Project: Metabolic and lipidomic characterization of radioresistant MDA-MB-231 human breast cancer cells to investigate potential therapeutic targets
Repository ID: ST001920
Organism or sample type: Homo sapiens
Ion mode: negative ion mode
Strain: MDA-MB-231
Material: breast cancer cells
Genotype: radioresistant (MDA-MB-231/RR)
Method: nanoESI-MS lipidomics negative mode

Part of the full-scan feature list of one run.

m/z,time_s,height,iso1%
536.1,12,5.7e3,-
748.6,12,5.4e3,66
614.1,12,4.7e3,-
863.6,12,5.3e3,-
887.6,12,4.9e3,-
567.1,12,5.6e3,-
558.6,13,5.6e3,-
559.3,13,5.1e3,-
616.0,13,7.1e3,-
758.1,13,4.3e3,-
577.8,13,4.1e3,-
609.2,13,5.3e3,-
790.3,13,4.9e3,49
511.1,13,4.4e3,-
564.2,13,1.2e4,-
595.1,13,5.4e3,-
607.2,13,4.0e3,-
563.0,14,1.5e4,-
563.7,14,1.0e4,-
788.0,14,9.6e3,-
760.0,14,8.0e3,-
617.0,14,4.4e3,-
567.7,14,4.2e3,-
578.0,14,7.1e3,55
583.6,14,4.4e3,-
747.6,14,7.6e3,74
590.1,14,5.5e3,-
534.4,14,5.3e3,-
1040.5,14,4.2e3,-
596.3,14,7.1e3,-
610.4,14,6.9e3,-
789.4,14,6.2e3,-
807.3,14,5.8e3,-
580.1,14,4.5e3,-
561.3,14,5.4e3,-
614.2,14,4.9e3,-
863.6,14,4.4e3,-
565.8,15,6.4e3,-
718.5,15,5.9e3,60
576.1,15,4.7e3,-
539.4,15,4.1e3,-
596.9,15,4.0e3,-
564.6,15,9.4e3,-
582.7,15,6.9e3,-
759.8,15,6.5e3,-
611.3,15,5.1e3,-
511.3,15,4.4e3,52
613.3,15,4.0e3,-
887.6,15,5.1e3,60
580.1,15,5.0e3,-
611.6,15,4.8e3,-
558.9,15,7.1e3,51
786.1,15,1.2e4,-
612.1,15,6.0e3,-
788.4,16,1.2e4,-
563.9,16,9.7e3,-
887.6,16,5.9e3,-
818.4,16,5.0e3,-
786.8,16,7.7e3,-
807.5,16,6.6e3,-
609.8,16,5.7e3,-
592.1,16,5.2e3,-
590.2,16,5.0e3,-
835.6,16,4.2e3,82
535.0,16,8.3e3,-
566.0,16,7.6e3,-
718.6,16,5.1e3,64
747.6,16,7.0e3,-
608.6,16,6.0e3,-
761.4,16,5.6e3,-
614.2,16,4.4e3,-
818.1,16,4.1e3,-
808.9,16,5.8e3,-
577.7,16,5.5e3,-
886.6,16,5.3e3,-
592.2,16,4.7e3,-
538.6,16,4.9e3,-
885.2,16,4.6e3,-
610.8,16,6.8e3,-
886.1,16,5.6e3,-
535.7,16,5.7e3,-
583.6,16,5.0e3,-
834.5,16,4.5e3,-
785.9,17,1.2e4,-
586.8,17,9.5e3,-
611.0,17,6.2e3,-
593.6,17,5.1e3,-
887.6,17,6.3e3,-
808.2,17,5.9e3,-
616.0,17,7.3e3,-
585.5,17,9.9e3,-
583.6,17,6.6e3,-
590.2,17,5.9e3,-
885.5,17,9.0e3,-
608.6,17,6.7e3,-
534.5,17,6.5e3,-
608.1,17,6.1e3,-
564.9,17,1.2e4,-
562.1,17,7.7e3,-
556.9,17,4.5e3,-
